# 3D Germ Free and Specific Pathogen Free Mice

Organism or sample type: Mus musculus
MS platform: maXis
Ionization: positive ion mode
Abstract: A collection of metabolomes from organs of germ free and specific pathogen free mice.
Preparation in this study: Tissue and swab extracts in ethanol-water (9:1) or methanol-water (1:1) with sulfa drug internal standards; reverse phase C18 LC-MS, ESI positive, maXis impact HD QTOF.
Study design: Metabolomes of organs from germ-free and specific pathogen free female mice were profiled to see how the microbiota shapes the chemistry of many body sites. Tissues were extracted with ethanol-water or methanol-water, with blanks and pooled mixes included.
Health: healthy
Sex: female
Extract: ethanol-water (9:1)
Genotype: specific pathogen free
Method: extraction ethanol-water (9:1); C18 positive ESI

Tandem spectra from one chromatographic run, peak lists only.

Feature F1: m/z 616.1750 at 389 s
105.074 9
137.068 10
184.072 19
185.080 11
203.177 11
206.061 10
275.117 9
286.996 11
335.074 10
343.123 10
355.191 10
359.113 10
370.197 12
385.283 12
467.185 10
555.163 13
557.167 29
558.171 22
559.176 10
576.099 9
614.190 11
616.176 100

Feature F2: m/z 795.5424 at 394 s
86.094 15
142.946 15
170.056 15
184.072 77
221.039 15
286.172 15
306.001 15
314.277 16
385.271 16
438.187 15
450.329 16
498.268 17
499.213 16
520.343 41
524.286 14
531.218 16
532.249 15
629.955 15
735.345 16
739.496 17
758.397 15
795.545 100

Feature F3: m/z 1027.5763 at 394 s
104.106 22
350.099 10
354.278 15
361.269 18
385.270 21
386.272 16
459.261 16
484.282 17
502.292 93
503.098 10
503.295 17
504.296 12
508.282 10
514.609 10
521.323 23
521.353 18
526.294 100
527.299 51
529.297 19
540.799 10
548.263 13
548.316 15

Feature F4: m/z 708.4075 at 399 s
104.104 13
129.051 8
184.072 100
216.063 8
245.071 10
261.105 8
279.147 8
293.015 8
313.277 16
321.140 9
345.114 9
372.073 9
388.171 9
393.238 8
423.188 8
479.762 8
497.335 9
575.096 8
617.030 8
661.028 8
692.400 9
708.403 32

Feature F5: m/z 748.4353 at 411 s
93.071 6
125.001 6
147.121 7
159.092 7
173.022 6
184.073 100
185.080 14
225.219 6
290.005 6
294.163 6
359.173 7
378.697 7
421.228 7
421.317 6
459.251 6
518.333 8
544.337 6
612.294 6
713.419 7
729.401 6
746.417 6
748.437 12

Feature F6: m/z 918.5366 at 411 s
104.108 16
184.074 100
184.108 9
185.077 12
245.230 11
263.088 8
290.791 8
339.290 14
396.285 10
485.260 11
495.344 9
518.319 18
520.342 8
546.361 9
838.444 9
857.451 10
860.476 10
884.518 9
898.514 9
899.511 12
916.517 18
918.536 35

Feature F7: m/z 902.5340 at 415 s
93.084 8
104.110 7
184.074 100
185.076 14
211.130 8
339.302 8
505.326 8
506.211 8
508.248 7
508.750 8
544.341 15
624.022 8
626.328 8
634.368 9
830.471 7
882.508 12
883.498 11
884.534 9
885.522 14
886.561 13
887.554 8
900.535 13

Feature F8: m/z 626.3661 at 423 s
93.069 8
123.048 10
125.001 27
125.023 10
142.125 10
161.054 9
184.073 100
184.113 8
215.060 8
221.243 9
311.141 8
313.278 13
403.324 9
419.178 10
422.322 8
435.312 60
436.310 27
437.320 9
465.328 13
482.309 8
490.203 8
623.379 10

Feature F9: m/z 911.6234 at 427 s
77.905 16
141.100 12
145.078 13
178.134 13
184.073 100
184.107 15
185.074 14
233.176 14
381.149 15
440.937 13
495.312 13
519.354 19
585.269 16
617.350 19
702.414 12
750.858 13
849.445 17
851.443 17
851.508 13
898.481 13
908.530 27
911.624 54

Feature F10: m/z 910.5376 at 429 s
87.104 10
104.109 14
173.121 11
175.130 14
184.073 100
185.077 18
207.135 9
233.115 9
276.113 10
291.713 12
337.267 12
341.301 11
521.340 11
528.362 9
616.344 9
727.472 16
737.508 9
849.444 12
851.475 15
906.511 20
908.535 22
910.533 25

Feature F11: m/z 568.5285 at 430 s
99.119 12
104.108 11
157.103 10
161.908 10
173.074 9
184.074 58
185.087 15
242.284 100
243.287 33
265.042 10
274.076 9
312.907 9
313.282 15
314.272 16
385.161 11
400.216 9
424.342 13
434.231 10
476.203 10
478.322 10
479.340 10
511.281 13

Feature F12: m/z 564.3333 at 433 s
96.050 6
101.022 8
104.112 9
107.089 8
124.999 8
142.035 6
159.067 7
165.159 7
169.037 7
184.073 100
185.073 7
227.016 6
242.282 27
277.152 7
277.711 7
313.242 6
349.235 11
365.257 7
390.278 9
423.309 19
424.314 15
479.275 7

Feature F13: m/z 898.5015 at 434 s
86.098 8
121.124 8
125.003 8
135.121 8
184.073 100
184.108 8
185.076 14
379.724 8
454.198 7
602.342 11
640.361 7
694.436 8
725.434 8
776.483 7
793.259 10
850.485 11
866.476 12
880.494 7
882.517 8
884.512 9
894.583 9
898.508 16

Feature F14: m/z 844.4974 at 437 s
97.066 12
111.952 10
133.841 12
158.101 10
184.074 100
185.081 24
192.076 11
207.098 12
273.152 10
275.107 12
313.319 10
341.304 15
431.163 11
461.214 10
496.343 15
526.298 16
548.368 12
628.380 13
727.325 12
829.487 12
830.490 10
844.485 16

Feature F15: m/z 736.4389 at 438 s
85.917 6
97.034 8
146.983 7
155.008 7
184.074 100
185.076 27
189.088 6
312.978 6
319.116 7
349.234 13
365.210 7
409.197 18
409.293 7
425.326 9
449.107 6
517.373 7
575.659 7
661.284 7
678.333 6
732.411 7
733.453 6
736.430 13

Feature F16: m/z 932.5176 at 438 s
133.026 9
184.073 100
185.077 20
195.252 9
236.845 11
271.161 11
341.308 14
342.311 13
555.347 11
589.366 9
608.302 9
623.308 9
632.353 12
644.341 10
653.440 9
686.366 9
871.416 10
898.542 9
916.556 12
928.554 10
930.566 17
932.514 20

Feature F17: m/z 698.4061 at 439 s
123.035 14
123.942 13
182.026 14
184.073 100
185.075 18
200.103 12
269.104 13
295.201 14
335.088 14
341.298 20
349.236 58
350.239 15
368.222 14
373.239 27
405.119 14
425.326 13
477.355 13
479.340 20
511.201 13
515.328 25
639.325 21
640.384 21

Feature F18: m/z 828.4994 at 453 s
52.898 9
115.088 10
133.882 10
135.120 10
155.178 11
184.073 100
184.110 16
185.077 26
237.120 9
269.201 10
337.271 13
409.137 10
462.312 9
546.355 9
669.470 10
793.689 10
795.544 11
811.500 13
812.527 10
826.467 22
826.530 11
828.495 24

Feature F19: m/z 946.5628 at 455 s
70.961 14
104.116 19
184.073 100
185.078 13
224.102 14
233.173 15
245.056 13
341.293 13
347.215 13
455.329 14
520.270 14
618.443 13
624.388 13
695.363 14
709.360 14
810.494 16
827.423 14
928.548 18
942.479 14
942.542 22
944.538 37
946.559 21

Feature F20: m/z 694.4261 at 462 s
95.088 8
113.132 8
178.912 8
184.073 100
185.076 16
239.117 8
256.112 8
258.101 7
320.239 9
341.304 14
347.218 37
355.277 9
367.225 25
368.232 12
371.218 8
373.210 9
384.303 8
449.329 9
555.348 8
646.404 13
690.396 8
694.426 14

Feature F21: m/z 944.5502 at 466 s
61.898 8
98.986 8
140.073 8
184.074 100
185.074 20
187.070 7
188.989 7
227.181 8
313.270 8
341.303 10
506.363 8
514.212 8
568.394 7
638.410 8
844.504 10
866.522 8
879.090 8
887.467 9
911.548 10
912.555 9
927.551 16
929.540 9

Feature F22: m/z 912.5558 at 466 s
86.096 12
140.078 8
142.025 7
164.011 7
184.073 100
320.207 8
409.672 7
596.995 7
658.424 7
730.095 7
762.412 7
849.455 8
850.455 8
853.440 7
857.470 10
892.536 7
894.541 7
898.489 9
908.524 10
909.527 10
910.539 11
912.560 16

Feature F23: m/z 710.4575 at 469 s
98.986 12
133.067 10
149.063 10
174.090 9
183.127 10
184.074 100
185.071 9
204.131 9
227.091 9
283.037 10
341.304 15
354.296 11
381.247 9
527.372 10
545.289 10
622.420 10
660.425 18
661.421 11
665.483 11
682.533 11
707.490 10
708.500 11

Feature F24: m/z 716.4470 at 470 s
85.022 8
123.112 7
184.075 100
185.079 12
187.773 7
250.129 7
276.160 8
341.311 12
365.166 8
383.078 11
387.170 10
391.245 12
391.327 8
468.265 7
503.376 7
521.047 7
531.365 13
535.367 8
542.397 11
571.303 8
659.349 9
714.481 7

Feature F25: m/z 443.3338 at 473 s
59.031 8
111.122 11
165.018 8
166.059 7
182.106 7
184.076 36
193.105 7
193.232 10
195.149 10
203.011 9
206.049 9
231.110 9
244.182 7
263.094 7
268.145 10
307.098 10
320.997 10
350.158 8
373.216 7
410.196 8
441.034 7
443.333 100

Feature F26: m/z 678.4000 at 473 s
85.026 12
95.084 11
103.042 13
108.057 12
133.074 11
137.054 14
159.080 11
184.073 100
184.113 13
215.095 11
223.103 11
267.267 12
343.237 11
398.758 13
475.349 15
537.378 19
538.371 18
539.375 14
543.294 11
614.396 11
619.413 15
621.314 12

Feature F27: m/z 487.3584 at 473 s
95.088 9
97.105 11
126.069 11
133.067 15
149.080 11
163.015 11
163.040 14
164.919 10
183.020 11
184.067 10
184.102 9
185.077 9
187.108 10
262.048 9
264.059 12
293.206 11
363.291 10
427.143 10
427.201 9
435.935 11
479.410 9
487.363 100

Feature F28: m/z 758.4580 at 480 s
91.055 11
104.112 12
111.043 12
135.116 11
159.123 11
161.029 12
164.017 14
171.085 12
184.075 100
287.155 11
290.144 16
387.154 11
476.412 11
497.280 11
518.260 11
566.094 13
575.386 31
593.408 12
699.384 19
700.390 11
756.468 15
758.458 12

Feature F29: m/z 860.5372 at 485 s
66.039 7
96.854 6
104.108 6
125.005 6
176.187 6
184.073 100
185.076 13
280.095 5
307.833 6
341.303 7
377.258 8
413.285 11
513.320 6
663.371 7
702.389 6
715.467 6
823.459 6
840.536 6
841.459 7
842.516 11
858.551 6
860.546 9

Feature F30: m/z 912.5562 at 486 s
91.888 5
104.108 5
106.111 5
123.947 4
137.996 5
153.090 4
184.074 100
185.076 8
222.098 5
358.138 5
369.165 5
479.284 5
559.290 10
684.440 4
715.435 5
746.747 4
860.547 6
876.547 6
894.553 8
897.559 6
908.585 4
912.555 11
